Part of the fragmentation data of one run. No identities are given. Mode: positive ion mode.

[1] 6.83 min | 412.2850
```text
412.2805 ... 100,
337.2343 ... 30,
297.2041 ... 24,
185.0794 ... 20,
282.1436 ... 20,
198.0869 ... 17,
410.2645 ... 15,
283.1472 ... 12,
212.1031 ... 12,
326.2110 ... 11,
395.2694 ... 11,
329.1944 ... 10,
255.1520 ... 9,
199.0924 ... 8,
269.1726 ... 8,
394.2694 ... 8,
254.1485 ... 8,
170.0528 ... 7
```

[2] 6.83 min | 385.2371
```text
385.2343 ... 100,
271.1139 ... 13,
262.1755 ... 9,
289.1167 ... 8,
206.1583 ... 8,
256.1396 ... 7,
217.1226 ... 7,
370.2634 ... 7,
280.1882 ... 7,
277.0918 ... 7,
367.2125 ... 6,
100.1141 ... 6,
366.2152 ... 6,
229.1294 ... 6,
303.1793 ... 6,
239.0984 ... 6,
318.2748 ... 6,
229.0571 ... 6
```

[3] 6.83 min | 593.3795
```text
381.2044 ... 100,
338.2404 ... 76,
359.2115 ... 73,
337.2417 ... 72,
341.2027 ... 59,
291.2289 ... 54,
257.1118 ... 53,
383.2105 ... 53,
509.2597 ... 50,
319.2236 ... 47,
382.2046 ... 43,
257.1453 ... 42,
574.4070 ... 41,
590.4349 ... 39,
385.1120 ... 37,
315.1967 ... 34,
455.3155 ... 33,
283.0974 ... 32
```

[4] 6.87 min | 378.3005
```text
378.2975 ... 100,
263.2221 ... 36,
278.2111 ... 26,
292.2221 ... 22,
360.2871 ... 21,
262.2154 ... 17,
264.2243 ... 17,
164.1041 ... 16,
295.2141 ... 15,
151.0975 ... 15,
248.1643 ... 14,
234.1570 ... 12,
274.1756 ... 12,
234.1782 ... 11,
251.1302 ... 11,
223.1312 ... 11,
319.1920 ... 10,
376.2832 ... 10
```

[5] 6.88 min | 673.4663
```text
359.2177 ... 100,
337.2348 ... 43,
360.2185 ... 33,
361.2374 ... 33,
257.1120 ... 32,
378.2947 ... 25,
275.1587 ... 14,
236.1307 ... 13,
275.2498 ... 13,
341.2011 ... 13,
188.0782 ... 11,
315.1958 ... 11,
258.1154 ... 10,
357.1990 ... 10,
362.2359 ... 10,
339.1776 ... 9,
344.2213 ... 9,
271.1411 ... 9
```

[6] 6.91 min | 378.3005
```text
378.2975 ... 100,
263.2217 ... 19,
360.2852 ... 16,
304.2243 ... 12,
278.2083 ... 10,
292.2249 ... 10,
220.1629 ... 8,
164.1050 ... 8,
151.0965 ... 7,
234.1810 ... 6,
295.2104 ... 6,
262.2112 ... 5,
248.1684 ... 5,
239.1461 ... 5,
264.2271 ... 5,
293.2287 ... 5,
207.1581 ... 4,
206.1499 ... 4
```

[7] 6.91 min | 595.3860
```text
595.3824 ... 100,
341.2114 ... 7,
382.2049 ... 6,
381.1965 ... 5,
359.2136 ... 4,
279.1268 ... 4,
406.3765 ... 4,
423.1937 ... 4,
384.1445 ... 4,
337.2482 ... 4,
257.1519 ... 4,
273.0354 ... 4,
361.2808 ... 4,
147.0807 ... 3,
283.1146 ... 3,
195.1391 ... 3,
272.1613 ... 3,
395.1685 ... 3
```

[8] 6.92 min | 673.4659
```text
359.2169 ... 100,
337.2351 ... 65,
341.2036 ... 37,
378.2932 ... 26,
360.2199 ... 23,
338.2374 ... 17,
361.2325 ... 17,
362.2338 ... 15,
217.0789 ... 12,
343.2238 ... 11,
177.1229 ... 10,
151.0373 ... 9,
465.2739 ... 8,
229.0695 ... 8,
275.1591 ... 8,
305.2333 ... 7,
235.1316 ... 7,
263.8205 ... 7
```

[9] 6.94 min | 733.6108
```text
378.2973 ... 100,
304.2224 ... 43,
379.2991 ... 39,
337.2336 ... 20,
377.2270 ... 11,
360.2889 ... 10,
419.1834 ... 8,
305.2273 ... 8,
164.1062 ... 6,
422.2077 ... 6,
437.2891 ... 5,
220.1670 ... 5,
177.1235 ... 5,
303.2180 ... 5,
376.2462 ... 5,
338.2406 ... 5,
376.2880 ... 4,
206.1616 ... 4
```

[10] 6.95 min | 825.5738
```text
436.2820 ... 100,
412.2825 ... 64,
437.2887 ... 27,
269.1732 ... 17,
185.0809 ... 17,
390.2415 ... 15,
308.1998 ... 13,
309.2070 ... 12,
413.2836 ... 12,
198.0869 ... 11,
438.2849 ... 8,
394.2686 ... 8,
217.0693 ... 8,
470.2892 ... 7,
254.1525 ... 7,
349.2415 ... 7,
213.1079 ... 6,
226.1181 ... 6
```

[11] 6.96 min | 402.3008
```text
315.2524 ... 100,
314.2475 ... 22,
316.2588 ... 20,
332.2813 ... 13,
274.2150 ... 13,
344.2479 ... 9,
235.1950 ... 9,
359.1467 ... 8,
220.1099 ... 8,
278.2134 ... 8,
264.1927 ... 7,
268.9890 ... 7,
328.3457 ... 7,
332.2534 ... 7,
305.1480 ... 7,
347.2444 ... 7,
140.0628 ... 7,
291.1875 ... 7
```

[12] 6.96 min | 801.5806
```text
412.2820 ... 100,
413.2863 ... 35,
185.0805 ... 28,
414.2919 ... 9,
269.1738 ... 8,
198.0918 ... 8,
394.2732 ... 7,
298.1769 ... 6,
268.1669 ... 5,
227.1251 ... 4,
395.2722 ... 4,
217.0702 ... 3,
240.1343 ... 3,
186.0840 ... 3,
301.1679 ... 3,
338.2106 ... 3,
410.3136 ... 2,
436.2742 ... 2
```

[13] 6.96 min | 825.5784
```text
436.2817 ... 100,
412.2809 ... 88,
185.0804 ... 45,
437.2861 ... 34,
390.2400 ... 28,
413.2873 ... 27,
310.1797 ... 13,
269.1733 ... 12,
298.1810 ... 12,
418.2688 ... 12,
414.2913 ... 11,
198.0883 ... 9,
470.2942 ... 9,
268.1679 ... 8,
309.2043 ... 7,
217.0711 ... 7,
254.1535 ... 6,
241.1395 ... 6
```

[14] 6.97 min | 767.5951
```text
412.2820 ... 100,
413.2835 ... 34,
378.2990 ... 25,
185.0797 ... 23,
304.2237 ... 22,
217.0722 ... 11,
198.0885 ... 8,
186.0828 ... 8,
269.1718 ... 6,
414.2855 ... 5,
379.2985 ... 5,
254.1553 ... 4,
377.2278 ... 4,
298.1763 ... 3,
270.1822 ... 3,
227.1578 ... 2,
264.1925 ... 2,
240.1392 ... 2
```

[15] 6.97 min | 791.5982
```text
436.2794 ... 100,
412.2827 ... 49,
402.2981 ... 41,
437.2833 ... 29,
378.2952 ... 26,
304.2253 ... 21,
185.0805 ... 19,
390.2407 ... 18,
309.2049 ... 15,
379.2988 ... 13,
198.0896 ... 12,
298.1928 ... 11,
315.2559 ... 11,
403.3053 ... 11,
418.2768 ... 11,
438.2889 ... 10,
212.1084 ... 10,
193.1425 ... 9
```

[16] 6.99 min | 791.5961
```text
436.2824 ... 100,
310.1798 ... 22,
412.2821 ... 20,
390.2394 ... 20,
378.2983 ... 19,
437.2845 ... 19,
185.0807 ... 10,
402.3020 ... 10,
309.2045 ... 9,
391.2487 ... 8,
418.2743 ... 7,
350.2124 ... 7,
438.2890 ... 6,
274.2142 ... 6,
311.1824 ... 5,
379.2970 ... 5,
375.2567 ... 5,
308.1970 ... 5
```

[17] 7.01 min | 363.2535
```text
363.2514 ... 100,
344.2944 ... 11,
361.2360 ... 7,
345.2983 ... 5,
304.2645 ... 4,
240.1955 ... 3,
306.2819 ... 3,
193.0838 ... 3,
275.2012 ... 2,
152.1074 ... 2,
233.1114 ... 2,
257.1897 ... 2,
307.2846 ... 2,
241.2023 ... 1,
280.2315 ... 1,
361.2840 ... 1,
305.2613 ... 1,
234.1483 ... 1
```

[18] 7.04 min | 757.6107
```text
402.2968 ... 100,
378.2972 ... 81,
403.2990 ... 26,
356.2539 ... 21,
379.2991 ... 20,
275.2210 ... 20,
384.2829 ... 17,
276.1917 ... 16,
235.1905 ... 10,
360.2820 ... 8,
404.3046 ... 8,
316.2177 ... 7,
276.2297 ... 7,
151.0956 ... 7,
290.2078 ... 6,
164.1007 ... 6,
357.2537 ... 6,
311.1844 ... 6
```

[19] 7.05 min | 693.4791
```text
693.4744 ... 100,
378.2945 ... 49,
276.1969 ... 14,
264.1953 ... 12,
341.2112 ... 12,
235.1902 ... 12,
412.2827 ... 11,
402.3020 ... 11,
379.3020 ... 10,
310.1781 ... 10,
164.1110 ... 9,
206.1556 ... 9,
229.0774 ... 9,
302.0991 ... 8,
158.9627 ... 8,
317.2248 ... 8,
48.9933 ... 8,
151.1008 ... 8
```

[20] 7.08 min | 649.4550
```text
649.4481 ... 100,
346.3116 ... 11,
344.2983 ... 10,
311.1743 ... 10,
402.2951 ... 9,
378.2936 ... 8,
302.0436 ... 7,
240.1406 ... 7,
353.2054 ... 7,
582.2438 ... 7,
412.2912 ... 7,
453.1479 ... 7,
383.1459 ... 7,
235.0175 ... 7,
296.1508 ... 6,
631.6699 ... 6,
161.0951 ... 6,
310.1777 ... 6
```

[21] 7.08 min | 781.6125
```text
402.2967 ... 100,
316.2252 ... 48,
276.1921 ... 30,
403.2999 ... 28,
426.2942 ... 25,
384.2911 ... 20,
275.2161 ... 18,
317.2235 ... 17,
394.2693 ... 15,
385.3096 ... 13,
188.9934 ... 12,
378.2982 ... 12,
183.0379 ... 11,
98.0064 ... 11,
428.2499 ... 11,
315.2037 ... 11,
148.0694 ... 10,
158.0154 ... 10
```

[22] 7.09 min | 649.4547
```text
649.4457 ... 100,
283.3222 ... 12,
337.2317 ... 11,
135.1158 ... 11,
249.0869 ... 11,
409.1857 ... 10,
372.2196 ... 10,
379.3186 ... 10,
313.2460 ... 9,
436.1476 ... 9,
243.9402 ... 9,
276.1936 ... 9,
385.2257 ... 9,
272.1349 ... 9,
291.0425 ... 9,
357.2328 ... 9,
605.3339 ... 8,
115.0536 ... 8
```

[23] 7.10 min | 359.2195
```text
323.3111 ... 100,
324.3163 ... 93,
322.3134 ... 84,
224.1946 ... 75,
344.2953 ... 69,
359.2196 ... 56,
217.0768 ... 53,
242.2106 ... 50,
341.2035 ... 48,
275.1970 ... 45,
264.2357 ... 44,
145.0976 ... 43,
257.1869 ... 41,
306.2747 ... 37,
357.3044 ... 37,
277.2114 ... 36,
340.7771 ... 35,
162.1048 ... 34
```

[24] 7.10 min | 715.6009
```text
360.2863 ... 100,
378.2969 ... 34,
361.2878 ... 23,
276.1913 ... 22,
277.1966 ... 11,
338.3027 ... 10,
362.2971 ... 10,
379.3002 ... 10,
251.1286 ... 9,
322.3063 ... 7,
269.1413 ... 5,
363.2483 ... 5,
269.1651 ... 5,
323.3142 ... 4,
361.2335 ... 4,
400.1732 ... 4,
358.2661 ... 4,
234.1460 ... 4
```

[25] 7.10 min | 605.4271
```text
605.4220 ... 100,
276.1864 ... 14,
545.2568 ... 10,
256.0774 ... 9,
335.1862 ... 9,
369.0814 ... 9,
289.0832 ... 8,
378.2957 ... 8,
503.3156 ... 8,
187.1404 ... 7,
192.9819 ... 7,
338.3128 ... 7,
341.2071 ... 7,
175.9535 ... 7,
441.1999 ... 7,
559.1097 ... 7,
360.2751 ... 7,
458.2596 ... 7
```

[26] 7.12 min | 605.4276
```text
605.4241 ... 100,
335.1826 ... 10,
376.1930 ... 9,
602.3164 ... 8,
575.3255 ... 8,
257.1008 ... 7,
276.1892 ... 7,
434.7895 ... 6,
449.1830 ... 6,
211.0656 ... 6,
277.1584 ... 6,
338.2997 ... 6,
423.2386 ... 6,
365.1421 ... 6,
369.1770 ... 6,
539.2827 ... 6,
159.8926 ... 6,
455.0910 ... 6
```

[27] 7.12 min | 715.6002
```text
360.2870 ... 100,
276.1935 ... 36,
378.2968 ... 29,
361.2896 ... 23,
379.2951 ... 16,
363.2466 ... 10,
322.3060 ... 8,
376.2799 ... 7,
362.2993 ... 6,
206.1443 ... 5,
338.3038 ... 5,
90.9769 ... 5,
505.8461 ... 5,
282.2411 ... 5,
318.2432 ... 5,
361.2400 ... 5,
224.2006 ... 4,
372.2964 ... 4
```

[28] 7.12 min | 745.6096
```text
378.2948 ... 100,
390.2971 ... 83,
276.1897 ... 41,
302.2089 ... 38,
394.2731 ... 37,
391.2947 ... 26,
250.1718 ... 20,
277.1976 ... 18,
303.2181 ... 18,
403.3013 ... 18,
379.3029 ... 17,
360.2860 ... 16,
388.3113 ... 16,
390.2500 ... 15,
262.1795 ... 15,
392.2994 ... 14,
257.1561 ... 13,
290.2180 ... 13
```

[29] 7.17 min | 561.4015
```text
561.3956 ... 100,
257.0973 ... 9,
243.1169 ... 9,
498.5042 ... 8,
200.0121 ... 8,
358.7425 ... 8,
227.1874 ... 8,
320.2485 ... 7,
241.1410 ... 7,
311.1813 ... 7,
363.2463 ... 7,
518.9965 ... 7,
519.4908 ... 7,
525.9160 ... 7,
257.1420 ... 7,
265.1310 ... 7,
353.2037 ... 7,
217.0053 ... 7
```

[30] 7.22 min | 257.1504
```text
257.1491 ... 100,
215.1991 ... 58,
179.1774 ... 42,
196.1803 ... 35,
240.2733 ... 26,
197.1943 ... 25,
236.0886 ... 25,
216.2056 ... 25,
164.1331 ... 23,
216.1178 ... 23,
211.1463 ... 22,
95.0837 ... 21,
101.0614 ... 21,
255.2496 ... 21,
227.0824 ... 20,
240.1900 ... 20,
188.0616 ... 20,
137.1406 ... 19
```

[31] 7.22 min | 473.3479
```text
473.3446 ... 100,
315.0907 ... 8,
113.9651 ... 7,
301.2175 ... 7,
389.0473 ... 7,
258.1562 ... 7,
145.0240 ... 7,
257.1491 ... 6,
316.2223 ... 6,
437.3492 ... 6,
440.4013 ... 6,
135.0625 ... 6
```

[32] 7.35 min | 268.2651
```text
268.2626 ... 100,
170.1514 ... 6,
184.1676 ... 5,
95.0828 ... 3,
154.0154 ... 3,
191.1033 ... 3,
251.1956 ... 3,
134.9398 ... 3,
142.1222 ... 3,
225.0205 ... 3,
156.1411 ... 3,
163.1496 ... 3,
212.1966 ... 3,
179.1036 ... 3,
119.0824 ... 3,
225.0503 ... 3,
212.2069 ... 2
```

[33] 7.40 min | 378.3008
```text
248.1618 ... 100,
378.2975 ... 89,
276.1916 ... 27,
279.1583 ... 21,
250.1707 ... 14,
223.1323 ... 14,
360.2821 ... 13,
249.1666 ... 11,
277.1930 ... 11,
247.1630 ... 10,
220.1621 ... 8,
222.1460 ... 8,
376.2760 ... 8,
246.1429 ... 7,
304.2214 ... 7,
251.1348 ... 7,
269.1472 ... 6,
239.1457 ... 6
```

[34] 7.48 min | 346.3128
```text
268.2633 ... 100,
290.2454 ... 26,
269.2652 ... 20,
346.3145 ... 17,
184.1672 ... 14,
156.1398 ... 14,
318.2716 ... 11,
292.2831 ... 9,
170.1750 ... 8,
129.0681 ... 8,
168.0991 ... 8,
105.0710 ... 7,
267.2386 ... 7,
149.0180 ... 7,
177.1621 ... 7,
120.0794 ... 7,
267.3135 ... 7,
133.0991 ... 6
```

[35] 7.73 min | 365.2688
```text
149.0943 ... 100,
290.2464 ... 73,
268.2651 ... 61,
286.3080 ... 55,
240.1939 ... 49,
222.1575 ... 48,
263.1591 ... 42,
363.2132 ... 42,
251.1621 ... 37,
346.3076 ... 37,
105.0721 ... 36,
223.1624 ... 34,
257.2572 ... 33,
344.2987 ... 32,
277.2222 ... 32,
226.9549 ... 30,
195.1307 ... 29,
282.2779 ... 28
```

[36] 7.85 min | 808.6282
```text
335.2363 ... 100,
335.7364 ... 48,
650.4920 ... 33,
650.9907 ... 30,
492.8645 ... 30,
493.3654 ... 24,
651.4947 ... 14,
336.2401 ... 13,
493.8628 ... 7,
652.4977 ... 5,
338.2468 ... 5,
651.9992 ... 4,
494.5638 ... 4,
337.2330 ... 4,
337.7321 ... 3,
652.9854 ... 3,
494.8637 ... 3,
498.9075 ... 2
```

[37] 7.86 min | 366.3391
```text
366.3378 ... 100,
254.2457 ... 28,
268.2281 ... 11,
270.2473 ... 10,
252.2302 ... 10,
343.2231 ... 8,
335.7346 ... 7,
226.1750 ... 7,
337.2449 ... 7,
348.3326 ... 7,
193.1592 ... 7,
264.2249 ... 7,
344.2252 ... 6,
171.1868 ... 6,
280.2488 ... 6,
182.1962 ... 6,
336.7553 ... 6,
315.2469 ... 6
```

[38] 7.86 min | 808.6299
```text
335.2364 ... 100,
335.7391 ... 34,
492.8646 ... 32,
493.3654 ... 29,
650.9949 ... 24,
650.4950 ... 21,
336.2376 ... 16,
651.4968 ... 10,
494.3707 ... 8,
651.9972 ... 5,
493.8703 ... 4,
338.2496 ... 4,
355.7534 ... 4,
494.5630 ... 4,
495.5721 ... 3,
652.9753 ... 3,
336.7423 ... 3,
337.2376 ... 3
```

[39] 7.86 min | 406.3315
```text
338.2441 ... 100,
406.3287 ... 23,
339.2502 ... 20,
263.2217 ... 9,
206.1555 ... 9,
388.3158 ... 8,
340.2544 ... 7,
164.1019 ... 6,
237.1496 ... 6,
326.2430 ... 5,
375.1827 ... 4,
389.3270 ... 4,
338.3093 ... 4,
402.3066 ... 4,
153.0984 ... 4,
198.2068 ... 4,
205.2539 ... 4,
400.2096 ... 4
```

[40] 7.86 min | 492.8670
```text
335.2367 ... 100,
335.7390 ... 53,
492.8664 ... 21,
336.2379 ... 18,
354.2130 ... 9,
372.2216 ... 6,
175.1520 ... 5,
280.2255 ... 5,
180.0964 ... 5,
184.0441 ... 5,
336.7370 ... 5,
126.0427 ... 5,
476.3861 ... 5,
283.7012 ... 4,
288.9381 ... 4,
360.2038 ... 4,
259.0483 ... 4,
176.0805 ... 4
```

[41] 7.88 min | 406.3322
```text
338.2457 ... 100,
406.3282 ... 38,
339.2472 ... 30,
304.2237 ... 27,
263.2252 ... 20,
292.2216 ... 13,
318.2434 ... 13,
262.2141 ... 11,
290.8017 ... 9,
388.3172 ... 8,
295.2214 ... 8,
294.2910 ... 7,
305.3044 ... 7,
293.2335 ... 7,
183.0814 ... 7,
105.0691 ... 7,
276.1786 ... 7,
116.9529 ... 7
```

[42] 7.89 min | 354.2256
```text
352.2403 ... 100,
105.0693 ... 37,
314.2462 ... 21,
315.2466 ... 19,
316.2599 ... 19,
210.1858 ... 15,
122.0964 ... 14,
156.1706 ... 11,
142.1567 ... 11,
212.1995 ... 10,
313.2884 ... 10,
331.3074 ... 10,
352.3172 ... 10,
95.0875 ... 10,
148.0721 ... 9,
335.2912 ... 9,
96.0907 ... 9,
190.1338 ... 8
```

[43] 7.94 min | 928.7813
```text
366.2286 ... 100,
647.5035 ... 93,
384.2395 ... 86,
648.5030 ... 38,
385.2439 ... 27,
367.2329 ... 23,
368.2310 ... 10,
371.1557 ... 9,
381.2236 ... 8,
649.5081 ... 8,
226.9563 ... 6,
650.4992 ... 5,
651.5073 ... 5,
347.1847 ... 5,
288.9271 ... 5,
385.3227 ... 5,
338.2375 ... 5,
350.7689 ... 5
```

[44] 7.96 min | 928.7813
```text
647.5042 ... 100,
366.2293 ... 97,
384.2408 ... 71,
648.5031 ... 48,
367.2334 ... 27,
385.2437 ... 19,
402.2553 ... 12,
649.5029 ... 11,
371.1617 ... 10,
366.0789 ... 8,
370.2336 ... 8,
647.4231 ... 7,
323.2327 ... 7,
167.8485 ... 7,
383.8314 ... 7,
166.0919 ... 7,
657.1472 ... 6,
365.0423 ... 6
```

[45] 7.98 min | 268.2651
```text
229.2150 ... 100,
268.2629 ... 71,
211.2030 ... 14,
247.2247 ... 12,
230.2208 ... 11,
209.1900 ... 7,
155.1018 ... 7,
146.8392 ... 7,
200.1924 ... 7,
111.1231 ... 6,
145.1246 ... 6,
121.0999 ... 6,
193.2041 ... 6,
62.0057 ... 6,
70.0679 ... 6,
97.1178 ... 5,
102.0913 ... 5,
117.0905 ... 5
```

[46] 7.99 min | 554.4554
```text
273.1790 ... 100,
282.2766 ... 26,
270.2782 ... 19,
325.2113 ... 19,
452.3856 ... 19,
274.1842 ... 16,
271.2750 ... 14,
283.2802 ... 10,
529.3517 ... 10,
191.1502 ... 9,
241.0513 ... 9,
272.9889 ... 9,
176.0061 ... 9,
295.2164 ... 8,
343.2354 ... 8,
528.3561 ... 8,
67.9745 ... 8,
219.0978 ... 8
```

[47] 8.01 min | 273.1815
```text
273.1794 ... 100,
230.2187 ... 66,
229.2164 ... 17,
271.2773 ... 11,
248.2289 ... 10,
231.2258 ... 7,
212.2068 ... 6,
232.2191 ... 6,
191.1064 ... 6,
95.0829 ... 5,
124.1198 ... 5,
192.1203 ... 5,
214.2130 ... 5,
271.1436 ... 5,
270.2437 ... 5,
136.1218 ... 5,
211.2083 ... 5,
213.2253 ... 5
```

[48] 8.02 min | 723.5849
```text
406.3282 ... 100,
407.3317 ... 36,
310.1770 ... 19,
388.3166 ... 19,
440.3092 ... 17,
151.0948 ... 14,
408.3317 ... 14,
192.1339 ... 14,
267.1599 ... 12,
264.1889 ... 12,
285.1751 ... 12,
303.1801 ... 11,
441.3226 ... 11,
338.2415 ... 10,
234.1886 ... 9,
495.3630 ... 8,
311.1817 ... 8,
304.2220 ... 7
```

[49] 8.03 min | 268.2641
```text
229.2161 ... 100,
268.2623 ... 38,
211.2038 ... 36,
230.2164 ... 18,
247.2262 ... 14,
212.2069 ... 6,
97.0787 ... 5,
117.0971 ... 4,
149.1396 ... 4,
111.1154 ... 4,
131.1066 ... 4,
107.0882 ... 4,
125.1303 ... 4,
167.1766 ... 4,
109.0995 ... 4,
170.1465 ... 4,
191.8032 ... 4,
156.1333 ... 3
```

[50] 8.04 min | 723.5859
```text
406.3271 ... 100,
407.3341 ... 59,
285.1724 ... 15,
303.1871 ... 14,
721.4665 ... 13,
310.1759 ... 12,
495.3878 ... 12,
164.1078 ... 11,
273.1760 ... 11,
338.2426 ... 11,
304.2346 ... 10,
260.1704 ... 9,
333.2614 ... 9,
409.1811 ... 9,
236.1298 ... 9,
138.0536 ... 9,
411.1973 ... 9,
192.1356 ... 9
```

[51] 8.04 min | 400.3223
```text
304.2586 ... 100,
267.1598 ... 26,
122.0591 ... 24,
400.3218 ... 24,
305.2648 ... 22,
362.2922 ... 16,
229.2197 ... 14,
257.1965 ... 11,
304.3216 ... 11,
186.1968 ... 10,
345.2004 ... 10,
371.3032 ... 10,
118.9415 ... 9,
133.9869 ... 9,
105.0670 ... 8,
273.1801 ... 8,
322.2360 ... 8,
259.1826 ... 8
```

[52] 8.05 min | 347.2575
```text
304.2606 ... 100,
305.2624 ... 29,
347.2539 ... 12,
303.1831 ... 3,
306.2648 ... 3,
307.2722 ... 2,
285.1791 ... 2,
184.1762 ... 1,
261.9035 ... 1,
322.2686 ... 1,
332.6765 ... 1,
316.1871 ... 1,
326.7208 ... 1,
198.9975 ... 1,
270.2764 ... 1,
281.1353 ... 1,
291.2496 ... 1,
197.0314 ... 1
```

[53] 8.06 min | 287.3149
```text
287.3151 ... 100,
285.2833 ... 90,
282.2821 ... 33,
188.1627 ... 29,
229.2126 ... 29,
257.2043 ... 28,
211.2101 ... 28,
285.1663 ... 28,
137.1267 ... 25,
213.9961 ... 25,
242.1157 ... 24,
96.0148 ... 23,
267.1672 ... 19
```

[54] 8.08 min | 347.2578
```text
304.2618 ... 100,
347.2560 ... 26,
305.2634 ... 23,
306.2666 ... 2,
314.2494 ... 2,
345.2419 ... 1,
285.1712 ... 1,
121.1023 ... 1,
304.3499 ... 1,
240.2428 ... 1,
270.0835 ... 1,
267.1687 ... 1
```

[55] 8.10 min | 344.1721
```text
304.2614 ... 100,
305.2645 ... 11,
316.2638 ... 3,
120.0772 ... 3,
282.1375 ... 3,
304.0005 ... 3,
245.7591 ... 3,
147.1145 ... 2,
306.2622 ... 2,
304.3695 ... 2,
209.1183 ... 2,
310.2590 ... 2,
322.2752 ... 2
```

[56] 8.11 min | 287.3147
```text
285.2852 ... 100,
287.3163 ... 88,
285.1790 ... 30,
268.2983 ... 19,
269.1031 ... 16,
141.1602 ... 16,
182.9790 ... 16,
198.1814 ... 15,
268.8322 ... 15,
67.8959 ... 15,
275.7024 ... 14,
220.9354 ... 14,
228.2238 ... 13,
251.2150 ... 13,
213.1992 ... 13,
234.7952 ... 13,
209.1184 ... 12,
284.2859 ... 12
```

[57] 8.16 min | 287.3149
```text
287.3124 ... 100,
254.1218 ... 40,
163.0587 ... 30,
285.2209 ... 28,
218.9327 ... 27,
285.2932 ... 26,
229.2166 ... 23,
222.9026 ... 22,
284.2689 ... 21
```

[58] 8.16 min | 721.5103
```text
721.5004 ... 100,
277.2141 ... 9,
295.0931 ... 9,
324.1925 ... 9,
404.3479 ... 9,
562.8279 ... 9,
353.9032 ... 8,
338.2423 ... 8,
366.2832 ... 8,
475.1257 ... 8,
406.3153 ... 7,
585.0369 ... 7,
393.1168 ... 7,
241.1408 ... 7,
371.1637 ... 7,
674.3663 ... 7,
404.1398 ... 7,
589.3003 ... 7
```

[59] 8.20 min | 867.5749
```text
304.2592 ... 100,
585.5318 ... 21,
305.2666 ... 20,
586.5341 ... 13,
161.0219 ... 5,
338.2407 ... 5,
301.1414 ... 5,
340.8869 ... 4,
508.2655 ... 4,
728.0518 ... 4,
593.2740 ... 4,
306.2702 ... 4,
345.2886 ... 4,
587.2056 ... 4,
588.5230 ... 4,
683.2234 ... 4,
232.1096 ... 4,
305.3142 ... 4
```

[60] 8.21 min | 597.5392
```text
316.2617 ... 100,
282.2785 ... 85,
283.2837 ... 25,
318.2793 ... 22,
317.2659 ... 18,
105.0702 ... 13,
319.2855 ... 13,
122.0969 ... 12,
198.1923 ... 9,
50.0437 ... 8,
195.1693 ... 8,
253.2439 ... 8,
511.2988 ... 8,
338.2535 ... 7,
442.8815 ... 7,
595.3216 ... 7,
548.4257 ... 7,
176.1117 ... 7
```

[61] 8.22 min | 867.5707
```text
304.2606 ... 100,
305.2659 ... 42,
586.5295 ... 25,
585.5347 ... 23,
226.9700 ... 9,
558.7842 ... 9,
211.0653 ... 8,
200.9505 ... 8,
588.5665 ... 7,
338.2352 ... 7,
588.4023 ... 6,
353.1662 ... 6,
267.1310 ... 6,
556.1808 ... 6,
340.2588 ... 6,
545.1260 ... 6,
731.1753 ... 6,
273.1797 ... 5
```

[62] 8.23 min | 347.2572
```text
304.2610 ... 100,
305.2633 ... 19,
347.2544 ... 16,
345.2757 ... 6,
306.2663 ... 5,
304.2038 ... 4,
305.0659 ... 4,
328.1395 ... 4,
181.0963 ... 4,
306.6823 ... 4,
282.2776 ... 3,
301.1725 ... 3,
304.1295 ... 3,
241.1873 ... 3,
303.3248 ... 3,
305.0917 ... 3,
327.1647 ... 3,
303.2659 ... 3
```

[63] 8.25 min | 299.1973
```text
299.1945 ... 100,
220.2070 ... 8,
238.2213 ... 6,
191.1530 ... 5,
113.0914 ... 4,
138.1353 ... 4,
195.1917 ... 4,
297.2273 ... 4,
252.9400 ... 4,
279.2362 ... 4,
195.2223 ... 4,
196.2135 ... 4,
220.8809 ... 4,
239.2409 ... 4,
171.1317 ... 4,
168.1506 ... 3,
265.1699 ... 3,
111.0770 ... 3
```

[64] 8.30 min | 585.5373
```text
304.2611 ... 100,
306.2754 ... 30,
305.2633 ... 16,
307.2772 ... 4,
345.2952 ... 2
```

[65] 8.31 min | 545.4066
```text
545.4009 ... 100,
498.3976 ... 12,
344.2355 ... 11,
263.1248 ... 10,
311.1797 ... 10,
264.1758 ... 10,
259.0253 ... 9,
264.1319 ... 9,
347.1664 ... 9,
185.1091 ... 8,
396.3162 ... 8,
249.1432 ... 8,
267.0823 ... 8,
341.1678 ... 8,
543.5195 ... 8,
173.0193 ... 8,
190.0566 ... 8,
507.5166 ... 8
```

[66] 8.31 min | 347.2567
```text
304.2605 ... 100,
306.2738 ... 74,
305.2661 ... 36,
285.1708 ... 12,
307.2805 ... 8,
237.1644 ... 8,
191.0127 ... 8,
305.1092 ... 8,
301.2106 ... 7,
111.1127 ... 7,
316.2577 ... 7,
267.1669 ... 6,
307.2323 ... 6,
109.0994 ... 6,
277.2244 ... 6,
303.1758 ... 6,
347.2601 ... 6,
331.0737 ... 6
```

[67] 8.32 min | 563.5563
```text
282.2787 ... 100,
284.2914 ... 21,
283.2839 ... 18,
285.2975 ... 11,
362.9165 ... 7,
226.9488 ... 6,
249.1748 ... 5,
198.1809 ... 5,
561.3912 ... 5,
85.0474 ... 5,
240.0636 ... 5,
497.1365 ... 5,
184.1670 ... 5,
250.0677 ... 4,
214.2235 ... 4,
455.2349 ... 4,
156.1308 ... 4,
277.1945 ... 4
```

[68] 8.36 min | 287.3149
```text
287.3167 ... 100,
285.2983 ... 27,
215.2126 ... 23,
253.2285 ... 21,
211.1987 ... 14,
191.1450 ... 14,
220.9347 ... 13,
284.2871 ... 9
```

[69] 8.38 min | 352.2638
```text
352.2623 ... 100,
313.2893 ... 24,
331.3031 ... 20,
287.1895 ... 13,
336.3219 ... 11,
314.2470 ... 10,
295.2802 ... 10,
197.0788 ... 9,
350.2479 ... 8,
313.8132 ... 7,
116.0698 ... 7,
122.1052 ... 7,
213.1554 ... 7,
241.9485 ... 7,
305.2484 ... 7,
324.1105 ... 7,
333.1049 ... 7,
305.9268 ... 6
```

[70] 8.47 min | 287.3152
```text
287.3136 ... 100,
285.2951 ... 91,
136.0567 ... 19,
270.1454 ... 19,
244.2360 ... 15
```

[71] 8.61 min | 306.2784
```text
306.2740 ... 100,
304.2609 ... 56,
263.1705 ... 6,
280.9147 ... 6,
235.1394 ... 5,
287.8050 ... 5,
260.2630 ... 5,
160.0333 ... 5,
109.0744 ... 4,
165.0241 ... 4,
238.9022 ... 4,
247.1365 ... 4
```

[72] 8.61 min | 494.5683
```text
494.5656 ... 100,
492.5580 ... 8,
177.1114 ... 7,
189.0535 ... 7,
306.9438 ... 7,
109.1014 ... 7,
270.3220 ... 7,
288.9269 ... 7,
158.9675 ... 6,
242.2764 ... 6,
226.9577 ... 6,
403.3440 ... 6,
152.9428 ... 6,
388.0309 ... 6,
400.7580 ... 6,
491.2955 ... 6,
288.0312 ... 6
```

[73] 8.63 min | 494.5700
```text
494.5640 ... 100,
267.1214 ... 7,
189.9415 ... 7,
199.1238 ... 6,
429.2829 ... 6,
492.3262 ... 6,
491.3006 ... 6,
226.9569 ... 6,
271.3211 ... 5,
439.3037 ... 5,
490.9080 ... 5,
365.3016 ... 5,
453.3388 ... 5,
243.8313 ... 4,
288.9277 ... 4,
456.4929 ... 4
```

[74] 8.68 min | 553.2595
```text
553.2558 ... 100,
551.3352 ... 6,
288.9153 ... 5,
536.9973 ... 4,
419.1791 ... 4,
427.7217 ... 4,
243.1141 ... 4,
506.2356 ... 4,
529.4782 ... 4,
415.2755 ... 4,
505.2534 ... 4,
487.0925 ... 4,
523.4319 ... 4,
550.6301 ... 4,
321.8180 ... 3,
276.2281 ... 3,
492.8860 ... 3,
263.0774 ... 3
```

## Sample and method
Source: Cyanobacteria
Mass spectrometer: maXis
Preparation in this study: Cyanobacterial extracts fractionated in 96-well plates, analyzed by LC-ESI-qToF MS/MS on a maXis instrument.
Study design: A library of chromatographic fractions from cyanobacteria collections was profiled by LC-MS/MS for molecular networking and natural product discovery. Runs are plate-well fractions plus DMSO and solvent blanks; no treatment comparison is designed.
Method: LC-ESI-qToF MS/MS, maXis
Study: Cyanobacteria
Accession: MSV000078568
